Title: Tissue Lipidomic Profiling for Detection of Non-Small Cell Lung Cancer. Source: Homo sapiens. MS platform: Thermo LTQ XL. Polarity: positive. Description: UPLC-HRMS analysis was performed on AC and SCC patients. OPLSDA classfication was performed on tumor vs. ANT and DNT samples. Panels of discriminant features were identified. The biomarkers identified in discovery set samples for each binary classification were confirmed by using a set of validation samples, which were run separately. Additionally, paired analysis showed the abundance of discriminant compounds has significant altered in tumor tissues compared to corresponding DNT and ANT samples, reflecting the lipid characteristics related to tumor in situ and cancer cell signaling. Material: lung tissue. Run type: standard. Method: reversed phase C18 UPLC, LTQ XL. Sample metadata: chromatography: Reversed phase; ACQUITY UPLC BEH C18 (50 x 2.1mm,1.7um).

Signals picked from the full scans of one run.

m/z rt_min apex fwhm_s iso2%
450.0826 16.66 2.2e5 13 -
153.0657 16.66 1.9e5 9 -
394.3523 16.66 1.6e5 6 -
450.3576 16.68 2.8e5 98 -
476.3065 16.68 2.7e5 20 -
659.4073 16.68 2.4e5 16 -
556.4419 16.68 2.3e5 7 -
139.1229 16.68 2.3e5 62 -
294.2424 16.68 2.0e5 13 -
365.0859 16.70 2.9e5 28 -
254.2477 16.70 2.6e5 55 -
169.1222 16.70 2.2e5 12 -
186.2216 16.70 2.2e5 20 -
437.1934 16.70 2.0e5 10 -
308.2431 16.70 2.0e5 17 -
899.8012 16.72 2.7e5 8 -
136.0617 16.72 2.6e5 67 -
139.0752 16.72 2.2e5 31 -
739.6263 16.72 2.2e5 17 -
198.1488 16.72 2.1e5 23 -
665.5823 16.72 2.1e5 13 -
946.8777 16.74 2.7e5 12 -
280.1625 16.74 2.0e5 8 -
416.3926 16.76 2.6e5 26 -
272.2583 16.76 2.6e5 43 -
155.0814 16.76 2.5e5 10 -
135.1167 16.76 2.1e5 8 -
486.3902 16.78 3.0e5 31 -
253.0496 16.78 2.4e5 22 -
925.8179 16.78 2.2e5 5 -
237.1847 16.78 2.0e5 9 -
181.1014 16.78 2.0e5 19 -
300.2895 16.79 2.7e5 14 -
138.0549 16.79 2.6e5 95 -
143.0814 16.79 2.5e5 72 -
326.1162 16.79 2.5e5 7 -
227.2004 16.79 1.9e5 17 -
451.3220 16.81 1.9e5 10 -
150.1025 16.83 2.3e5 8 -
103.0757 16.83 2.3e5 23 -
136.0756 16.83 2.2e5 9 -
457.2767 16.83 2.2e5 8 -
700.5982 16.83 2.0e5 8 -
308.2430 16.83 1.9e5 14 -
1007.9693 16.85 3.9e5 12 -
100.9835 16.85 3.0e5 6 -
327.0780 16.85 2.9e5 23 -
338.3204 16.85 2.4e5 12 -
263.2366 16.85 1.8e5 10 -
277.2160 16.87 2.6e5 21 -
336.3105 16.87 2.6e5 48 -
297.2617 16.87 2.5e5 23 -
153.0657 16.87 2.4e5 13 -
172.0966 16.87 2.3e5 14 -
738.5488 16.87 2.1e5 14 -
865.7968 16.87 2.0e5 7 -
628.3765 16.87 1.9e5 10 -
939.8330 16.89 3.1e5 10 -
167.0338 16.89 2.6e5 16 -
254.2477 16.89 2.3e5 17 -
133.1011 16.89 1.9e5 12 -
173.1365 16.89 1.8e5 8 -
960.8938 16.91 4.0e5 12 -
468.3893 16.91 3.5e5 199 -
188.1279 16.91 2.4e5 13 -
312.3259 16.91 2.4e5 9 -
110.0603 16.91 2.1e5 14 -
152.0818 16.91 1.8e5 14 -
153.0909 16.93 3.2e5 141 -
193.1223 16.93 1.9e5 9 -
927.8345 16.95 3.6e5 9 -
658.4111 16.95 3.4e5 8 -
276.1957 16.95 2.6e5 39 -
220.1694 16.95 2.6e5 23 -
160.0967 16.95 2.1e5 7 -
326.3053 16.95 1.9e5 12 -
360.1321 16.95 1.9e5 7 -
751.5592 16.95 1.7e5 15 -
953.8490 16.97 2.2e5 9 -
173.2093 16.97 2.1e5 15 -
437.1933 16.97 2.1e5 32 -
200.2371 16.97 2.1e5 8 -
337.3295 16.97 1.6e5 8 -
227.2117 16.99 2.4e5 35 -
350.2667 16.99 2.3e5 46 -
338.3204 16.99 2.3e5 15 -
146.0600 16.99 2.2e5 39 -
187.0967 16.99 2.1e5 51 -
205.0604 17.01 2.7e5 29 -
427.0757 17.01 2.2e5 12 -
239.2005 17.01 2.0e5 9 -
665.5818 17.03 2.6e5 7 -
417.1147 17.03 2.5e5 15 -
116.0708 17.03 2.4e5 13 -
326.1161 17.03 2.2e5 8 -
700.5981 17.03 1.8e5 8 -
183.1015 17.05 2.4e5 37 -
210.1098 17.05 2.3e5 10 -
138.1025 17.05 2.2e5 6 -
305.2685 17.05 2.0e5 16 -
